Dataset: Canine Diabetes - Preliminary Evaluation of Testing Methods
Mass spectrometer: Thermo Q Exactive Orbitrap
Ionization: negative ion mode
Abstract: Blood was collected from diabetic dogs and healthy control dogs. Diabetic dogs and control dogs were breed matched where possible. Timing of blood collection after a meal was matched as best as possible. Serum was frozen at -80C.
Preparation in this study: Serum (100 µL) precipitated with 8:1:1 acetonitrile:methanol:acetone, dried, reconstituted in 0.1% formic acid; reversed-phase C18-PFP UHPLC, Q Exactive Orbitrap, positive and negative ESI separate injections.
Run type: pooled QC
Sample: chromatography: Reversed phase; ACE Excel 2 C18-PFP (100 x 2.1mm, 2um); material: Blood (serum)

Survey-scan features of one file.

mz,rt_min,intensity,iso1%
136.8945,11.32,5.2e4,-
136.0517,11.32,4.1e4,-
110.0359,11.32,4.1e4,-
122.0362,11.32,3.4e4,-
107.0249,11.32,2.9e4,-
119.0363,11.32,2.9e4,-
188.9515,11.33,6.5e4,11
90.9333,11.37,4.1e4,-
152.0354,11.38,4.8e4,6
329.2331,11.39,1.8e5,19
134.0361,11.39,3.3e4,-
91.0296,11.40,5.0e4,-
140.9862,11.41,1.6e5,-
148.9188,11.41,1.2e5,-
92.9276,11.41,6.6e4,-
260.9160,11.41,5.3e4,-
82.9536,11.41,4.7e4,-
119.9470,11.42,1.8e5,-
146.9660,11.42,1.6e5,-
197.9631,11.42,1.3e5,-
194.9242,11.42,1.1e5,-
189.9315,11.42,8.1e4,-
121.9441,11.42,6.6e4,-
94.9804,11.42,3.3e4,-
157.0117,11.42,2.9e4,-
231.9315,11.42,7.7e4,-
221.0817,11.42,6.7e4,-
102.9333,11.42,4.3e4,-
311.1852,11.42,3.5e4,-
207.9311,11.42,3.4e4,-
235.9259,11.42,2.9e4,-
190.0507,11.43,6.9e4,-
126.8811,11.43,5.6e4,-
429.0815,11.43,5.0e4,-
264.1235,11.43,4.7e4,-
172.8677,11.43,7.1e4,-
507.0962,11.43,4.4e4,-
423.0639,11.43,4.8e4,-
315.1801,11.44,1.7e5,-
697.2459,11.44,1.1e5,51
